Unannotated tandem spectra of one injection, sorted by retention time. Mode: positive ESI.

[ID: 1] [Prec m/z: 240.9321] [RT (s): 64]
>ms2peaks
111.0420, 0.07
123.1153, 0.06
126.9715, 0.06
127.8812, 0.05
139.1080, 0.07
147.0021, 0.09
150.9566, 0.07
162.9733, 1.00
163.9785, 0.08
164.9712, 0.11
178.1205, 0.09
179.9764, 0.10
180.9867, 0.12
181.1235, 0.05
190.9481, 0.06
195.1395, 0.05
195.1868, 0.05
198.0104, 0.06
205.9943, 0.07
239.0920, 0.06

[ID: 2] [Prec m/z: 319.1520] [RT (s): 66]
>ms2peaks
87.1070, 0.04
97.0815, 0.03
146.0048, 0.03
149.9651, 0.03
162.9729, 1.00
163.9762, 0.03
164.9709, 0.02
167.0016, 0.04
179.9496, 0.03
180.9841, 0.24
182.9840, 0.05
198.9956, 0.07
204.0111, 0.03
208.9435, 0.03
209.1219, 0.03
219.2267, 0.04
232.9379, 0.04
236.9836, 0.04
239.1221, 0.03
239.1564, 0.04
240.9894, 0.45
241.9902, 0.09
242.1229, 0.03
242.9813, 0.15
250.9336, 0.04
256.9550, 0.03
258.9337, 0.04
258.9976, 0.03
275.0202, 0.03
276.0343, 0.03
284.2609, 0.03
300.0864, 0.04
315.2196, 0.03
316.2344, 0.03
317.2107, 0.07

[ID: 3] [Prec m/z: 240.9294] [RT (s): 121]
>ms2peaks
103.9573, 0.08
109.1040, 0.08
113.9627, 0.17
133.0929, 0.11
135.0006, 0.09
139.1171, 0.09
148.0484, 0.09
155.0816, 0.08
162.9732, 1.00
163.0317, 0.09
163.1117, 0.08
163.9783, 0.08
164.9659, 0.10
176.9326, 0.08
177.1259, 0.10
178.9686, 0.11
180.9860, 0.29
200.0065, 0.09
202.9724, 0.10
218.0119, 0.11
221.1227, 0.10
239.0859, 0.07

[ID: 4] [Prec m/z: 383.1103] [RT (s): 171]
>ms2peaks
76.0623, 0.22
123.0046, 0.15
127.0542, 0.15
128.0656, 0.15
174.0042, 0.18
196.1083, 0.16
197.1408, 0.18
208.0504, 0.17
208.1129, 0.15
217.0142, 0.17
219.0446, 0.16
221.0874, 0.17
223.0922, 0.24
224.1341, 0.16
230.1287, 0.16
232.0708, 0.17
243.0009, 0.17
247.0840, 0.16
248.2465, 0.17
251.1329, 0.20
265.1376, 0.19
272.0975, 0.20
273.1041, 0.18
293.1348, 0.16
305.1274, 0.16
307.9956, 0.15
318.1605, 0.16
328.0667, 0.16
331.2127, 0.18
337.1641, 0.27
363.1754, 0.19
365.0111, 0.15
365.1976, 0.31
381.1416, 0.15
381.1907, 1.00
381.2428, 0.18

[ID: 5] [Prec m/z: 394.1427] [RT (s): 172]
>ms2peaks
109.0294, 0.09
139.0564, 0.15
143.1242, 0.08
145.1032, 0.09
149.0225, 0.12
165.0788, 0.09
171.1054, 0.11
173.9624, 0.09
190.1100, 0.08
191.0750, 0.09
211.0262, 0.08
219.1362, 0.08
227.0331, 0.08
229.1218, 0.10
231.1202, 0.09
233.0118, 0.09
237.0742, 0.16
259.1362, 0.09
267.1259, 0.09
285.2700, 0.09
297.1549, 0.08
314.1908, 0.09
315.1591, 0.11
323.1675, 0.08
344.2072, 0.20
349.1587, 0.08
351.1410, 0.08
358.2204, 0.28
359.2189, 0.09
376.2303, 1.00
377.1901, 0.10
377.2335, 0.31
377.2983, 0.12
383.1771, 0.09
386.6596, 0.08
392.2121, 0.10

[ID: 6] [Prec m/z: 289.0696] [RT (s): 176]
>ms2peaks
95.0510, 0.52
97.0638, 0.53
140.1170, 0.55
141.0537, 0.63
142.1264, 0.55
146.1130, 0.57
147.0869, 0.66
150.9542, 0.55
156.0825, 0.52
157.1018, 0.57
158.9547, 0.75
161.0573, 0.57
161.0994, 0.60
166.0316, 0.65
202.1095, 0.54
210.1228, 0.52
213.0754, 0.65
215.1720, 0.62
223.0879, 0.58
229.0367, 0.51
231.0813, 0.65
239.0513, 0.58
239.1395, 0.63
241.0667, 0.57
248.9659, 0.52
253.1612, 0.83
269.0815, 1.00
269.2121, 0.55
271.0993, 0.51
271.1311, 0.65
273.1866, 0.91
274.1913, 0.85
274.2275, 0.91
279.1197, 0.57
287.0985, 0.73
287.1272, 0.65

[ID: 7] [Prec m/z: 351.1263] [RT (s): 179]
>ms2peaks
91.0187, 0.29
107.0833, 0.28
129.0658, 0.32
133.0860, 0.36
135.0916, 0.38
137.0997, 0.29
146.1065, 0.28
151.0742, 0.28
155.1071, 0.28
157.0913, 0.29
166.1011, 0.29
175.1540, 0.29
177.0871, 0.48
179.1055, 0.34
185.0639, 0.37
185.1207, 0.31
189.0496, 0.28
191.1472, 0.35
195.0684, 0.30
219.2077, 0.37
220.1811, 0.28
235.0951, 0.33
247.1297, 0.29
269.2191, 0.29
271.1686, 0.39
277.1497, 0.28
280.9150, 0.28
289.1457, 0.46
297.1766, 0.34
303.1479, 0.30
315.1698, 0.31
315.1956, 0.32
317.1867, 0.32
333.1952, 0.34
349.0931, 0.29
349.1934, 1.00

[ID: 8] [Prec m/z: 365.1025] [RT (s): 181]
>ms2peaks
109.0798, 0.23
111.0426, 0.22
119.0863, 0.30
124.9929, 0.29
125.0619, 0.22
163.1084, 0.22
175.0724, 0.38
176.0480, 0.22
189.0456, 0.28
202.0759, 0.25
203.1038, 0.25
205.0848, 0.86
207.0796, 0.25
219.0639, 0.27
220.1073, 0.22
233.1136, 0.32
243.0951, 0.22
247.1316, 0.30
251.1470, 0.23
272.1231, 0.26
277.1393, 0.28
287.1599, 0.23
288.0676, 0.24
288.9194, 0.22
303.1852, 0.28
319.1513, 0.68
331.1945, 0.31
331.2644, 0.23
345.1637, 0.22
347.1789, 0.54
348.1904, 0.24
349.0780, 0.22
349.1927, 0.31
363.1772, 1.00
363.2083, 0.38
363.2479, 0.38

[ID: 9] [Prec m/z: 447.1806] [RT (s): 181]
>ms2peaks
112.9967, 0.55
149.1385, 0.46
167.0900, 0.43
188.1192, 0.46
189.1195, 0.48
195.0796, 0.42
197.1669, 0.50
204.9602, 0.48
213.1252, 0.45
216.1134, 0.48
217.9985, 0.46
221.1149, 0.48
223.1528, 0.42
227.1150, 0.47
230.1329, 0.46
234.0771, 0.45
239.1584, 0.45
247.1360, 0.47
249.1171, 0.52
258.1234, 0.49
273.1450, 0.47
294.1382, 0.49
316.1775, 0.43
331.1847, 0.48
349.2086, 0.45
371.1904, 0.44
398.1319, 0.44
403.2625, 0.52
408.8203, 0.52
412.1667, 0.48
413.1813, 0.45
427.1833, 0.46
430.2096, 0.51
444.2339, 0.78
445.1739, 0.45
445.2475, 1.00

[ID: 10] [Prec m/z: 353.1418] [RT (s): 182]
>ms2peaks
127.1153, 0.27
135.0777, 0.83
137.0624, 0.28
137.0973, 0.28
137.1346, 0.29
149.0922, 0.28
151.1109, 0.27
159.0854, 0.38
205.0855, 0.27
218.0983, 0.30
219.1370, 0.33
227.1299, 0.28
227.1629, 0.29
230.2083, 0.30
235.1021, 0.30
245.1222, 0.32
246.7231, 0.34
251.1312, 0.29
269.1505, 0.28
273.1950, 0.38
273.9347, 0.34
277.1753, 0.32
288.1688, 0.34
291.0711, 0.37
295.0637, 0.52
307.1303, 0.33
313.0712, 0.28
316.2021, 0.32
332.0869, 0.31
333.2092, 0.40
336.1572, 0.28
342.2337, 0.29
351.1274, 0.32
351.1781, 0.41
351.2109, 1.00
351.3032, 0.35

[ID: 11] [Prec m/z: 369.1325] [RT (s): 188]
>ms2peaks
121.0649, 0.42
151.1110, 0.35
153.9076, 0.37
175.1488, 0.39
187.1114, 0.37
189.0292, 0.38
192.0701, 0.34
194.1330, 0.36
196.0480, 0.40
207.1368, 0.35
209.1140, 1.00
219.1164, 0.34
224.1348, 0.35
234.1216, 0.35
237.1163, 0.63
239.0846, 0.37
272.1953, 0.37
279.1202, 0.55
281.1373, 0.37
282.1371, 0.61
290.1993, 0.50
291.1629, 0.38
291.9920, 0.35
293.0683, 0.37
308.9810, 0.37
327.1951, 0.63
331.9021, 0.37
333.1994, 0.53
335.2196, 0.38
338.1195, 0.36
345.1631, 0.35
350.2794, 0.40
351.1709, 0.41
351.2184, 0.45
366.2000, 0.39
367.2093, 0.78

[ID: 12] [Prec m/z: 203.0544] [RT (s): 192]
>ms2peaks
95.0852, 0.66
105.0682, 0.88
109.1043, 0.43
111.1151, 0.48
113.0957, 0.51
116.9801, 0.59
122.0993, 0.44
131.0816, 0.41
135.1142, 0.56
141.0180, 0.50
141.9364, 0.65
142.0241, 0.72
145.0399, 0.63
145.0735, 0.57
145.0998, 0.83
146.1084, 0.46
147.1164, 0.43
153.0712, 1.00
159.0898, 0.43
161.1318, 0.43
162.9745, 0.90
164.9663, 0.45
167.0019, 0.50
168.9439, 0.45
174.0542, 0.49
181.1345, 0.61
183.1353, 0.62
184.1370, 0.62
184.1844, 0.51
187.1440, 0.51
191.0915, 0.87
192.0665, 0.46
201.0693, 0.78

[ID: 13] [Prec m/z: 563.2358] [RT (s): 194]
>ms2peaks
142.9380, 0.55
143.0933, 0.74
169.0964, 0.67
170.0682, 0.63
199.1436, 0.57
207.0756, 0.66
207.1071, 0.78
215.0867, 0.74
223.0981, 0.89
277.1375, 0.68
286.1576, 0.55
309.1701, 0.57
317.1103, 0.57
357.1648, 0.67
369.1899, 0.71
374.2427, 0.55
383.2039, 0.58
387.9790, 0.66
397.2330, 0.62
405.2089, 0.64
409.9294, 0.63
421.0841, 0.58
422.2078, 0.58
423.1979, 0.64
429.3031, 0.57
441.2432, 0.72
454.5511, 0.68
477.2545, 0.67
483.2464, 1.00
503.0921, 0.63
503.2796, 0.59
507.5161, 0.59
545.9559, 0.74
559.7917, 0.61
561.2871, 0.59
561.3250, 0.87

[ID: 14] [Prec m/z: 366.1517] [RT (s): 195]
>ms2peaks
105.0714, 0.64
111.0690, 0.46
115.0532, 0.41
126.0715, 0.36
131.0888, 0.35
145.0999, 0.37
148.0802, 0.37
152.0512, 0.49
159.1200, 0.58
171.0979, 0.61
173.1161, 0.37
173.1373, 0.59
183.0734, 0.42
184.1169, 0.39
188.1458, 0.37
195.0962, 0.59
197.1354, 0.36
207.1001, 0.59
219.1339, 0.38
231.1020, 0.93
235.1275, 0.70
245.1930, 0.41
247.1956, 0.36
251.1223, 0.38
255.0432, 0.37
261.1436, 1.00
273.1866, 0.37
289.1344, 0.59
297.1138, 0.36
305.1388, 0.38
319.1449, 0.36
331.1854, 0.62
334.2055, 0.41
345.2172, 0.39
347.2241, 0.38
363.2252, 0.61

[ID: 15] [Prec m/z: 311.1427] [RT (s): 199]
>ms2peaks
105.0845, 0.12
109.0772, 0.13
144.0923, 0.14
149.0965, 0.15
157.1230, 0.15
159.0822, 0.14
165.0863, 0.14
183.0694, 0.23
187.1452, 0.14
190.1732, 0.18
195.1343, 0.25
201.0807, 0.21
204.0770, 0.12
207.1400, 0.12
213.1649, 0.12
218.1650, 0.13
219.1773, 0.12
228.1120, 0.14
233.1134, 0.18
235.0025, 0.13
238.0569, 0.14
246.1504, 0.12
247.1880, 0.14
249.1850, 0.20
263.2403, 0.18
265.0612, 0.21
265.0988, 0.16
270.9020, 0.13
275.1817, 0.13
277.1772, 0.21
278.1867, 0.15
293.1105, 0.16
293.2093, 0.15
309.1182, 0.16
309.1646, 0.19
309.2032, 1.00

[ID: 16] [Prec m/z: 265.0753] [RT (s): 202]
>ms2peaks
62.9994, 0.46
93.0688, 0.66
95.0528, 0.47
110.9768, 0.47
113.0936, 0.53
133.0703, 0.78
137.0969, 0.52
168.9518, 0.49
171.1159, 0.50
177.0945, 0.52
179.1022, 0.51
179.9608, 0.46
180.9820, 0.85
181.0569, 0.45
189.1380, 0.45
190.1190, 0.53
191.1053, 0.51
193.0497, 0.46
196.0696, 0.55
198.0782, 0.45
201.0829, 0.96
204.0829, 0.55
209.1573, 0.54
213.0838, 0.47
215.0374, 0.58
223.1382, 0.46
224.1315, 0.53
233.1501, 0.56
235.1095, 0.59
246.0820, 0.53
249.1514, 0.78
249.1854, 1.00
252.3143, 0.54
261.0143, 0.47
262.9933, 0.62
263.1291, 0.47

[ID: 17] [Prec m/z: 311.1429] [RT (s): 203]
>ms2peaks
105.0693, 0.07
107.0878, 0.09
121.1031, 0.07
127.0768, 0.07
133.1053, 0.07
136.9751, 0.16
141.0180, 0.08
141.0676, 0.09
143.1147, 0.07
145.1078, 0.10
149.1330, 0.06
152.0782, 0.07
167.0842, 0.08
183.0653, 0.07
193.1243, 0.07
201.1681, 0.08
224.0932, 0.08
230.8934, 0.07
231.1731, 0.07
235.1328, 0.08
235.1692, 0.07
237.1062, 0.07
247.0944, 0.08
271.0595, 0.07
271.1578, 0.07
273.1844, 0.06
276.2177, 0.08
277.1845, 0.09
281.8086, 0.07
289.2566, 0.07
291.1944, 0.11
292.1338, 0.08
293.1754, 0.06
309.1261, 0.10
309.2036, 1.00
309.3210, 0.08

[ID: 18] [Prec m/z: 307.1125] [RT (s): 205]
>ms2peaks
105.0711, 0.17
116.0585, 0.16
119.0901, 0.18
123.1216, 0.25
124.0840, 0.19
127.1013, 0.16
131.0846, 0.21
136.0874, 0.21
140.9848, 0.18
149.0892, 0.18
152.9456, 0.17
157.1006, 0.31
161.0990, 0.17
167.0688, 0.22
171.1035, 0.16
179.1511, 0.18
183.0652, 0.17
195.1037, 0.21
209.1484, 0.20
215.0722, 0.20
229.1242, 0.21
232.0861, 0.17
233.1636, 0.38
235.0910, 0.18
235.2039, 0.16
241.0877, 0.24
247.1662, 0.15
248.9715, 0.18
256.0865, 0.18
260.1082, 0.18
261.0752, 0.15
269.1722, 0.18
276.9688, 0.26
289.1817, 0.24
305.0433, 0.17
305.1721, 1.00

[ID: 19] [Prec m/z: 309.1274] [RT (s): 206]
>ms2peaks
105.0683, 0.20
109.0752, 0.28
110.0563, 0.21
119.0839, 0.28
135.0830, 0.22
135.1212, 0.23
137.0247, 0.19
137.1319, 0.28
142.0564, 0.22
149.1306, 0.21
161.0992, 0.22
163.0397, 0.21
169.9673, 0.24
171.1142, 0.21
201.1682, 0.23
207.0960, 0.20
221.1204, 0.22
223.1371, 0.22
229.1265, 0.21
230.9509, 0.22
233.1166, 0.30
237.1657, 0.23
243.1781, 0.19
245.1931, 0.20
247.1752, 0.23
253.2160, 0.22
261.0819, 0.19
265.0996, 0.20
272.2239, 0.20
273.1945, 0.37
289.1851, 0.41
291.1960, 0.33
291.8958, 0.20
301.6969, 0.23
307.1866, 1.00
307.2285, 0.42

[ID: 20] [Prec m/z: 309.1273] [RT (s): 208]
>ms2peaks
70.8996, 0.61
97.0969, 0.41
105.0683, 0.74
137.1342, 0.39
140.9849, 0.39
159.0770, 0.44
159.1175, 0.41
162.9737, 1.00
163.1463, 0.44
167.1086, 0.41
170.9181, 0.41
175.1113, 0.46
178.2138, 0.44
179.0436, 0.55
191.1466, 0.48
197.1327, 0.42
207.0330, 0.40
208.0938, 0.41
209.1170, 0.55
220.9694, 0.43
229.0526, 0.42
232.1318, 0.46
233.1149, 0.53
236.1695, 0.43
243.1098, 0.44
247.1069, 0.47
263.1244, 0.46
263.2018, 0.48
275.2050, 0.79
283.0259, 0.50
290.1407, 0.44
290.1881, 0.49
292.0726, 0.48
305.3267, 0.46
307.1903, 0.94
307.2321, 0.47

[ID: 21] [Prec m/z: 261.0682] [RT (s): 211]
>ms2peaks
95.0896, 0.51
125.0947, 0.54
133.0674, 0.64
133.9555, 0.47
135.0032, 0.46
142.0573, 0.55
149.0965, 0.62
155.0893, 0.61
158.0474, 0.48
165.0532, 0.48
177.0070, 0.46
180.0835, 0.50
190.0668, 0.48
190.0997, 0.54
191.0337, 0.53
203.1015, 0.55
207.1675, 0.59
208.0937, 0.55
217.0794, 0.79
217.1669, 0.46
219.0889, 0.91
220.1005, 0.46
220.9960, 0.54
221.9792, 0.58
231.1416, 1.00
231.2140, 0.49
232.1357, 0.50
234.0785, 0.49
234.9355, 0.50
235.0868, 0.99
237.9427, 0.49
242.7530, 0.68
243.0774, 0.62
245.1992, 0.50
258.2790, 0.58
259.2906, 0.49

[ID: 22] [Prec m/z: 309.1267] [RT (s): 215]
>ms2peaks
105.0743, 0.38
116.0607, 0.47
121.0264, 0.43
125.0168, 0.41
147.1179, 0.46
149.0203, 0.42
151.1177, 0.44
161.0940, 0.50
161.1294, 0.38
163.0371, 0.43
177.1235, 0.45
195.0815, 0.39
199.1466, 0.63
214.0316, 0.40
217.9976, 0.48
225.0524, 0.38
229.1548, 0.42
230.2587, 0.46
232.0377, 0.39
233.1564, 0.50
236.1724, 0.37
239.1266, 0.38
247.1443, 0.43
249.1505, 0.56
259.1367, 0.41
261.0881, 0.50
266.0958, 0.40
272.0792, 0.46
275.2036, 0.47
288.9756, 0.51
289.0061, 0.39
291.1937, 0.48
293.2047, 0.54
300.1571, 0.40
300.2777, 0.62
307.1889, 1.00

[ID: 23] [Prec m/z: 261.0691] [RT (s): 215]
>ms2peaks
116.0542, 0.18
127.0520, 0.14
132.0453, 0.21
149.0965, 0.12
153.0933, 0.13
157.0457, 0.13
159.0848, 0.13
171.1158, 0.13
177.0229, 0.13
180.0861, 0.23
183.1353, 0.13
187.1507, 0.19
190.0676, 0.35
205.0790, 0.23
206.0794, 0.31
208.0753, 0.18
209.0823, 0.17
217.0773, 0.46
219.0881, 0.53
219.1656, 0.15
219.9352, 0.13
220.0926, 0.24
221.1141, 0.13
225.1330, 0.14
231.1353, 0.21
234.0792, 0.19
235.0857, 1.00
236.0866, 0.21
238.1183, 0.14
245.1493, 0.14
245.2210, 0.15
249.1505, 0.13
257.1130, 0.15
258.2885, 0.13
259.1335, 0.20
259.2792, 0.29

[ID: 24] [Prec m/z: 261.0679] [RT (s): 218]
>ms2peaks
125.0302, 0.30
132.0468, 0.39
133.0851, 0.24
152.9580, 0.24
157.1032, 0.34
161.1308, 0.25
167.0096, 0.24
178.9477, 0.33
179.9607, 0.27
180.9364, 0.24
181.0810, 0.32
181.1185, 0.23
181.9469, 0.25
185.0117, 0.31
187.1481, 0.29
190.0805, 0.35
192.0704, 0.30
196.9538, 0.26
197.9801, 0.31
205.9292, 0.24
206.0840, 0.29
209.0824, 0.24
217.0778, 0.22
218.0858, 0.25
221.1143, 0.25
230.1048, 0.25
234.0804, 1.00
235.0881, 0.83
239.9706, 0.24
241.1218, 0.26
249.0595, 0.30
253.1114, 0.25
259.1255, 0.32
259.2842, 0.48

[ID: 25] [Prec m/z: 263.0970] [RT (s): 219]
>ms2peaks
69.9194, 0.23
95.0489, 0.39
97.9912, 0.30
104.0630, 0.25
107.0850, 0.27
109.0648, 0.30
125.0614, 0.23
132.9578, 0.27
133.0682, 0.30
141.0818, 0.23
145.1047, 0.23
151.1471, 0.23
155.1092, 0.23
163.1083, 0.23
165.0098, 0.25
165.0839, 0.23
170.0269, 0.29
188.1212, 0.37
189.1571, 0.25
201.0806, 0.25
204.0146, 0.31
205.1244, 0.26
209.0295, 0.28
217.1640, 0.23
218.0800, 0.23
219.2069, 0.23
232.0257, 0.26
234.0823, 0.61
234.1615, 0.26
235.0853, 0.46
241.1373, 0.24
243.1666, 0.23
259.8646, 0.25
260.0025, 0.31
261.1316, 1.00
261.2389, 0.23

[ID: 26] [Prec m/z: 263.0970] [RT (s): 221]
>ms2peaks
102.9537, 0.17
109.1024, 0.19
133.0889, 0.14
149.0555, 0.16
154.9285, 0.20
157.1059, 0.15
160.1158, 0.19
161.0438, 0.19
165.0867, 0.15
175.1115, 0.17
178.9533, 0.16
180.9902, 0.14
186.9306, 0.15
193.9856, 0.14
197.0991, 0.17
217.0354, 0.16
219.0865, 0.17
219.1379, 0.14
220.1364, 0.15
225.1336, 0.19
228.1142, 0.14
234.0839, 0.21
236.0872, 0.16
237.1893, 0.14
237.9500, 0.14
243.9921, 0.18
244.1911, 0.15
245.0781, 0.14
246.1759, 0.14
261.1312, 1.00
261.1786, 0.15
261.2345, 0.21

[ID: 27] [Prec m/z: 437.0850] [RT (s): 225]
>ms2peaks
123.0425, 0.53
169.0686, 0.48
175.0959, 0.64
190.0892, 0.51
211.1395, 0.63
215.0641, 0.52
227.1806, 0.58
232.1172, 0.53
239.0935, 0.47
243.9675, 0.55
245.0908, 0.56
247.1325, 0.58
259.1311, 0.49
274.1189, 0.55
293.1319, 0.49
294.2436, 0.51
303.1995, 0.48
305.0075, 0.55
307.1696, 0.53
308.1399, 0.51
308.1923, 0.49
309.1747, 0.55
329.1124, 0.52
347.1506, 0.52
358.2124, 0.56
360.1736, 0.48
363.1254, 0.48
368.2436, 0.51
371.1401, 0.58
388.1843, 0.47
393.1258, 0.71
399.2360, 0.52
405.1974, 0.56
422.1603, 0.56
435.2145, 1.00
435.3207, 0.88

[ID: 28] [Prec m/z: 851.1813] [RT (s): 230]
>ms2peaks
133.9789, 0.04
134.9990, 0.03
147.0822, 0.03
158.9648, 0.04
212.0630, 0.03
213.1220, 0.04
221.2274, 0.04
247.1169, 0.03
264.9746, 0.03
271.1323, 0.03
291.1150, 0.03
327.2415, 0.03
343.3756, 0.04
380.1535, 0.04
401.3103, 0.04
413.0514, 0.03
422.2626, 0.03
435.2544, 0.03
437.1934, 1.00
438.1996, 0.27
439.1940, 0.10
440.1337, 0.04
441.1529, 0.03
500.1703, 0.03
559.0690, 0.03
585.0740, 0.04
586.0468, 0.04
601.0125, 0.04
645.2814, 0.03
737.0626, 0.03
737.3328, 0.04
771.0718, 0.03
787.1688, 0.03
790.7068, 0.04
808.0300, 0.04
847.5326, 0.03

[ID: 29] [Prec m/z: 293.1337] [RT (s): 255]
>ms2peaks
95.0866, 0.17
99.0963, 0.16
101.0812, 0.16
107.0880, 0.18
115.0777, 0.17
149.1295, 0.19
155.0783, 0.16
159.1214, 0.16
160.1338, 1.00
161.1359, 0.15
163.1148, 0.19
177.1252, 0.18
179.1011, 0.16
191.0987, 0.17
195.0611, 0.15
209.0813, 0.18
211.1467, 0.16
215.1414, 0.16
221.1992, 0.17
226.9542, 0.18
235.0536, 0.17
235.1331, 0.16
243.0436, 0.16
245.0269, 0.18
254.0993, 0.25
267.1283, 0.16
267.1934, 0.21
273.1858, 0.18
273.2152, 0.56
274.2261, 0.16
275.0836, 0.25
275.1980, 0.23
276.9780, 0.15
277.0906, 0.21
279.1516, 0.25
282.9179, 0.20

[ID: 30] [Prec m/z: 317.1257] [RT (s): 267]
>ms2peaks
107.9694, 0.11
147.9535, 0.10
149.0909, 0.09
161.1009, 0.10
163.0847, 0.11
173.1490, 0.12
193.0601, 0.11
194.0207, 0.08
209.8768, 0.09
215.1039, 0.09
219.9790, 0.12
232.9263, 0.10
233.0782, 0.10
235.1045, 0.09
240.9175, 0.13
241.1554, 0.10
243.1714, 0.10
249.2508, 0.17
253.1048, 0.11
254.1633, 0.09
257.0107, 0.08
258.1125, 0.11
259.0309, 0.10
262.1211, 0.11
271.1195, 0.20
274.1378, 0.08
276.9986, 0.10
278.1092, 0.11
279.2287, 0.28
288.1474, 0.08
294.0721, 0.12
299.1994, 0.14
300.1674, 0.10
315.1015, 0.08
315.1914, 0.49
315.2258, 1.00

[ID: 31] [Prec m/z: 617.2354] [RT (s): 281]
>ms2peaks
116.9907, 0.13
133.0955, 0.08
145.0240, 0.07
216.1111, 0.06
221.0470, 0.07
225.1160, 0.07
232.7454, 0.07
233.1139, 0.11
243.1448, 0.08
244.1388, 0.08
257.1063, 0.12
267.1206, 0.07
275.0824, 0.07
291.1395, 0.06
294.1044, 0.06
301.1698, 0.07
308.1582, 0.07
311.1604, 0.07
312.1424, 0.06
313.1805, 0.12
329.9768, 0.06
331.1860, 1.00
332.1876, 0.25
333.1927, 0.10
348.2653, 0.07
349.1787, 0.06
351.2137, 0.14
417.2375, 0.09
473.2718, 0.06
495.2140, 0.07
504.1800, 0.07
550.3826, 0.08
559.3828, 0.08
576.2111, 0.06
615.1627, 0.17
615.3428, 0.08

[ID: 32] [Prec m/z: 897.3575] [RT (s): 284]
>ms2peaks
239.0955, 0.59
240.0979, 0.10
245.1109, 0.12
255.0873, 0.10
257.1061, 0.51
258.1092, 0.11
267.0920, 0.08
269.1039, 0.11
275.1153, 0.46
276.1244, 0.11
303.1416, 0.10
307.1577, 0.51
308.1640, 0.09
313.1755, 0.12
313.2163, 0.07
323.1478, 0.09
325.1681, 0.78
326.1749, 0.09
331.1870, 0.17
341.1642, 0.09
343.1786, 0.41
345.1640, 0.07
359.1976, 0.07
439.2346, 0.30
507.2995, 0.25
508.3066, 0.13
529.2816, 0.08
575.3551, 0.13
583.6153, 0.07
593.2875, 0.07
609.3778, 0.07
611.3824, 1.00
612.3838, 0.36
613.3895, 0.12
615.3635, 0.11
617.4045, 0.11

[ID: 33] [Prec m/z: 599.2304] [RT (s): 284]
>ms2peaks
121.0618, 0.05
188.0767, 0.02
194.1291, 0.03
195.1343, 0.02
209.1176, 0.02
223.1308, 0.03
235.1292, 0.17
236.1339, 0.08
245.1224, 0.02
291.1901, 0.05
309.2038, 1.00
310.2075, 0.61
311.2096, 0.15
311.7152, 0.02
312.2110, 0.05
313.1747, 0.52
314.1776, 0.14
331.1822, 0.06
357.1225, 0.02
397.2230, 0.02
427.0750, 0.02
516.2690, 0.02
597.3434, 0.02

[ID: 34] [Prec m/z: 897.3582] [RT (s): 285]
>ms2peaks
225.0832, 0.11
239.0951, 1.00
243.0899, 0.08
251.0954, 0.12
257.1062, 0.91
258.1096, 0.15
261.0959, 0.08
275.1170, 0.30
287.1172, 0.09
289.1330, 0.07
307.1575, 0.53
308.1597, 0.14
313.1723, 0.10
325.1686, 0.97
326.1734, 0.22
327.1706, 0.10
331.1850, 0.22
341.1542, 0.15
343.1792, 0.50
344.1825, 0.10
345.1866, 0.09
361.1841, 0.11
439.2368, 0.20
507.3018, 0.37
508.3019, 0.17
525.3097, 0.09
529.2872, 0.07
575.3613, 0.13
576.3672, 0.08
597.3453, 0.12
611.3795, 0.90
612.3825, 0.59
613.3943, 0.18
614.3821, 0.11
615.3557, 0.08
617.3997, 0.07

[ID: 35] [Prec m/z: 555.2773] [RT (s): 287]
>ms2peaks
95.0932, 0.07
133.1030, 0.06
135.1246, 0.09
137.1342, 0.07
147.1181, 0.09
149.1040, 0.07
151.1106, 0.07
161.1322, 0.06
201.1546, 0.07
203.1351, 0.07
217.1942, 0.07
239.0909, 0.07
247.1451, 0.06
251.1979, 0.17
252.1989, 0.11
266.1687, 0.06
271.1330, 0.07
273.1519, 0.09
283.1881, 0.07
291.1935, 1.00
291.2653, 0.06
292.2170, 0.06
309.1993, 0.09
321.2835, 0.07
331.1819, 0.06
345.2417, 0.07
366.2432, 0.07
374.2844, 0.06
385.1691, 0.09
425.1936, 0.07
433.1501, 0.06
453.2919, 0.11
467.2006, 0.07
501.2552, 0.07
521.4139, 0.06
553.1549, 0.06

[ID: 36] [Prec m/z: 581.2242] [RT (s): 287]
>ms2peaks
105.0721, 0.05
120.0890, 0.05
155.0573, 0.06
161.0893, 0.05
161.1284, 0.04
167.1463, 0.05
207.1597, 0.05
211.0646, 0.06
262.0657, 0.04
273.0993, 0.05
275.1223, 0.05
277.7824, 0.05
280.1023, 0.05
285.0901, 0.04
291.1928, 1.00
292.1965, 0.72
293.1999, 0.26
294.2104, 0.04
295.1841, 0.06
296.1696, 0.05
297.0921, 0.06
309.2076, 0.09
311.1595, 0.05
311.2178, 0.10
313.1739, 0.22
315.1938, 0.07
323.1374, 0.05
325.1724, 0.05
326.1852, 0.05
328.2118, 0.08
341.1276, 0.05
525.3656, 0.05
563.3625, 0.05
579.1913, 0.05
579.2620, 0.04
579.3111, 0.04

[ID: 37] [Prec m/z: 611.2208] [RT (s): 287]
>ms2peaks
171.0331, 0.05
199.0611, 0.09
211.0601, 0.06
217.0742, 0.09
228.0970, 0.08
229.0730, 0.14
239.0945, 0.95
240.0978, 0.10
245.1135, 0.09
257.1054, 1.00
269.1044, 0.06
275.1152, 0.52
276.1216, 0.07
277.1137, 0.08
278.0798, 0.05
303.1455, 0.06
305.1383, 0.07
307.1577, 0.61
308.1610, 0.07
309.1727, 0.08
323.1435, 0.07
325.1683, 0.77
326.1716, 0.29
327.1658, 0.07
341.1600, 0.06
341.1918, 0.05
343.1773, 0.57
345.1701, 0.07
358.1411, 0.05
361.1926, 0.07
411.2041, 0.06
440.2410, 0.07
503.2007, 0.06
507.2957, 0.21
508.3025, 0.05
575.3635, 0.06

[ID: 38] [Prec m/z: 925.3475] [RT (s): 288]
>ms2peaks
153.0741, 0.08
199.0605, 0.08
216.1083, 0.10
245.1177, 0.14
257.1116, 0.21
279.1310, 0.10
313.1753, 0.40
315.1936, 0.08
329.1538, 0.08
331.1838, 0.51
332.1980, 0.08
333.1989, 0.07
341.2530, 0.08
353.1661, 0.32
355.1846, 0.09
357.1494, 0.09
368.2572, 0.07
392.1843, 0.07
435.2032, 0.08
449.0233, 0.07
530.3040, 0.07
555.2497, 0.07
577.3446, 0.07
603.3123, 0.07
611.3888, 0.08
612.3100, 0.08
633.3641, 0.08
636.3170, 0.08
636.4103, 0.07
639.3813, 0.83
640.3900, 0.26
641.3824, 0.18
642.3798, 0.13
677.9728, 0.13
922.0023, 1.00
923.0276, 0.28

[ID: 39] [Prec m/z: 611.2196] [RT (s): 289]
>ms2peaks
165.0640, 0.06
178.0684, 0.06
181.0541, 0.13
211.0643, 0.23
229.0778, 0.10
239.0968, 0.46
240.1028, 0.12
243.0895, 0.08
245.1042, 0.10
247.0836, 0.10
251.0988, 0.10
257.1065, 0.75
258.1114, 0.17
259.1052, 0.06
269.1054, 0.09
275.1163, 0.26
276.1178, 0.06
291.1639, 0.07
307.1559, 0.65
308.1645, 0.12
323.1343, 0.07
325.1691, 1.00
326.1699, 0.16
339.1149, 0.06
342.1581, 0.10
343.1783, 0.37
344.1804, 0.07
358.1407, 0.06
361.1933, 0.07
410.2117, 0.06
439.2333, 0.09
503.1978, 0.07
507.2976, 0.06
508.3048, 0.08
575.3687, 0.07
609.3304, 0.07

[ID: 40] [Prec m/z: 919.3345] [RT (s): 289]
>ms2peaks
127.1196, 0.24
155.0824, 0.18
187.0237, 0.19
192.9786, 0.17
223.0402, 0.17
245.1134, 0.17
256.0915, 0.17
257.1091, 0.23
266.0490, 0.20
273.1031, 0.24
275.0699, 0.27
275.1227, 0.20
294.0881, 0.18
307.1642, 0.21
309.2028, 0.20
313.1728, 0.27
325.1721, 0.25
347.1480, 0.38
349.1576, 0.18
366.0496, 0.18
438.1767, 0.20
461.2159, 0.43
481.1237, 0.18
501.2451, 0.22
503.2362, 0.18
529.2822, 0.29
530.2814, 0.25
548.2687, 0.18
613.4478, 0.19
622.3770, 0.18
633.3597, 1.00
634.3627, 0.22
635.3795, 0.51
638.3851, 0.18
639.3743, 0.51
807.3193, 0.18

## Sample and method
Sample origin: Cyanobacteria
Mass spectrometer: maXis
Preparation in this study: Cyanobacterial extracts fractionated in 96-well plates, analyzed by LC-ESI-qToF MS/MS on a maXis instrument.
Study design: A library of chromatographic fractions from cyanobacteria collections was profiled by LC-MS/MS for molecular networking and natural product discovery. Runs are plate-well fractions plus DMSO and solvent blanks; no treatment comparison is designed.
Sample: method: LC-ESI-qToF MS/MS, maXis
Study: Cyanobacteria
